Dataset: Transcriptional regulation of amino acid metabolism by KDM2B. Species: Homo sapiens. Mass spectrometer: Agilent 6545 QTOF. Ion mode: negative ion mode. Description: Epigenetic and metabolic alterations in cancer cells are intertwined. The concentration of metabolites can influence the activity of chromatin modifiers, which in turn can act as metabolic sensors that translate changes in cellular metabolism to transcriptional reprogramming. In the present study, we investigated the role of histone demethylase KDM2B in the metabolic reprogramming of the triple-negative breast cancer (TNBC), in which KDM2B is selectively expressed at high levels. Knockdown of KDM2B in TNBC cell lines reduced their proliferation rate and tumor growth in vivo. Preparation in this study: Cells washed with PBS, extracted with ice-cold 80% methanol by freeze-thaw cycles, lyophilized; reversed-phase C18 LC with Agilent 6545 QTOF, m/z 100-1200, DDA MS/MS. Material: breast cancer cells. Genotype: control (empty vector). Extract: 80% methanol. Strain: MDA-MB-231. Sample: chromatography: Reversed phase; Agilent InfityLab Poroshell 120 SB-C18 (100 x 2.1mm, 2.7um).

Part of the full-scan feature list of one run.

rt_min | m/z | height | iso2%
3.82 | 161.0252 | 1.7e5 | -
3.82 | 318.0096 | 4.7e4 | -
3.82 | 732.9952 | 4.3e4 | -
3.82 | 160.0288 | 4.2e4 | -
3.82 | 291.9412 | 4.1e4 | -
3.83 | 429.0762 | 3.6e5 | 17
3.83 | 219.0268 | 3.5e5 | 11
3.83 | 217.0344 | 2.2e5 | -
3.83 | 294.0297 | 1.9e5 | -
3.83 | 214.0718 | 1.6e5 | -
3.83 | 262.0378 | 1.5e5 | -
3.83 | 180.0656 | 1.5e5 | -
3.83 | 100.0074 | 1.3e5 | -
3.83 | 299.9731 | 1.3e5 | 32
3.83 | 210.0764 | 1.2e5 | -
3.83 | 329.1506 | 1.2e5 | -
3.83 | 263.0342 | 1.1e5 | 21
3.83 | 146.0254 | 1.1e5 | -
3.83 | 419.0468 | 1.0e5 | 47
3.83 | 261.0419 | 9.5e4 | -
3.83 | 474.0743 | 8.6e4 | -
3.83 | 351.1333 | 7.6e4 | -
3.83 | 189.0181 | 7.3e4 | -
3.83 | 174.0083 | 7.1e4 | -
3.83 | 593.1479 | 6.6e4 | -
3.83 | 234.0256 | 6.4e4 | -
3.83 | 188.0213 | 6.4e4 | -
3.83 | 548.1505 | 6.2e4 | 28
3.83 | 413.1040 | 6.0e4 | -
3.83 | 202.0374 | 5.6e4 | -
3.83 | 200.0476 | 5.6e4 | -
3.83 | 308.9946 | 5.5e4 | -
3.83 | 196.0605 | 5.5e4 | -
3.83 | 259.0486 | 4.6e4 | -
3.83 | 712.2196 | 4.3e4 | -
3.83 | 248.0327 | 4.2e4 | -
3.83 | 351.0053 | 4.0e4 | -
3.83 | 365.9942 | 3.8e4 | -
3.83 | 149.0059 | 3.7e4 | -
3.83 | 611.1257 | 3.7e4 | 16
3.84 | 723.9784 | 8.9e4 | 17
3.84 | 222.0299 | 8.7e4 | -
3.84 | 203.0337 | 8.2e4 | -
3.84 | 209.0277 | 6.4e4 | -
3.84 | 289.9446 | 6.1e4 | -
3.84 | 135.0093 | 5.5e4 | -
3.84 | 216.0379 | 4.9e4 | -
3.84 | 212.0922 | 4.9e4 | -
3.84 | 235.0221 | 4.9e4 | -
3.84 | 187.0602 | 4.7e4 | -
3.84 | 241.0104 | 4.1e4 | -
3.85 | 302.1357 | 4.0e4 | -
3.85 | 231.0872 | 3.8e4 | -
3.86 | 244.1297 | 8.9e4 | -
3.86 | 328.1151 | 5.1e4 | -
3.87 | 144.0338 | 1.3e5 | -
3.88 | 324.9137 | 4.0e4 | -
3.90 | 489.1293 | 3.2e5 | 3
3.91 | 235.0724 | 1.9e5 | -
3.91 | 201.1235 | 4.0e4 | -
3.93 | 265.0833 | 2.3e5 | -
3.93 | 258.1458 | 5.7e4 | -
3.95 | 180.8987 | 1.3e5 | -
3.95 | 205.8391 | 1.2e5 | -
3.95 | 215.8677 | 4.9e4 | -
3.95 | 267.8559 | 4.4e4 | -
3.95 | 265.8587 | 3.9e4 | -
3.96 | 221.8510 | 1.2e5 | -
3.97 | 189.0211 | 4.2e4 | -
3.98 | 231.9311 | 1.2e5 | -
3.99 | 247.1118 | 1.2e5 | -
3.99 | 223.8483 | 1.2e5 | -
4.02 | 229.8817 | 8.3e4 | -
4.02 | 177.8437 | 6.1e4 | -
4.03 | 136.9085 | 6.1e4 | -
4.03 | 179.8407 | 5.8e4 | -
4.03 | 213.8885 | 3.9e4 | -
4.03 | 207.9305 | 9.9e4 | -
4.03 | 193.8146 | 6.5e4 | -
4.04 | 576.9100 | 5.2e4 | -
4.04 | 225.8970 | 4.4e4 | -
4.05 | 287.0882 | 1.3e5 | -
4.06 | 219.0768 | 9.0e4 | -
4.06 | 264.0549 | 8.2e4 | -
4.06 | 253.0961 | 3.7e4 | -
4.07 | 263.0708 | 1.2e5 | -
4.07 | 587.2693 | 4.6e4 | -
4.07 | 470.2259 | 4.4e4 | -
4.07 | 566.1246 | 4.1e4 | -
4.11 | 293.1148 | 2.3e5 | -
4.11 | 187.1080 | 9.3e4 | -
4.11 | 280.1071 | 6.0e4 | -
4.12 | 179.0341 | 2.7e5 | -
4.12 | 541.1610 | 1.4e5 | -
4.12 | 306.0763 | 1.0e5 | -
4.12 | 231.1349 | 5.5e4 | -
4.13 | 236.0928 | 6.4e4 | -
4.14 | 173.0447 | 3.7e5 | -
4.14 | 143.0700 | 1.9e5 | -
4.15 | 279.1347 | 2.6e5 | -
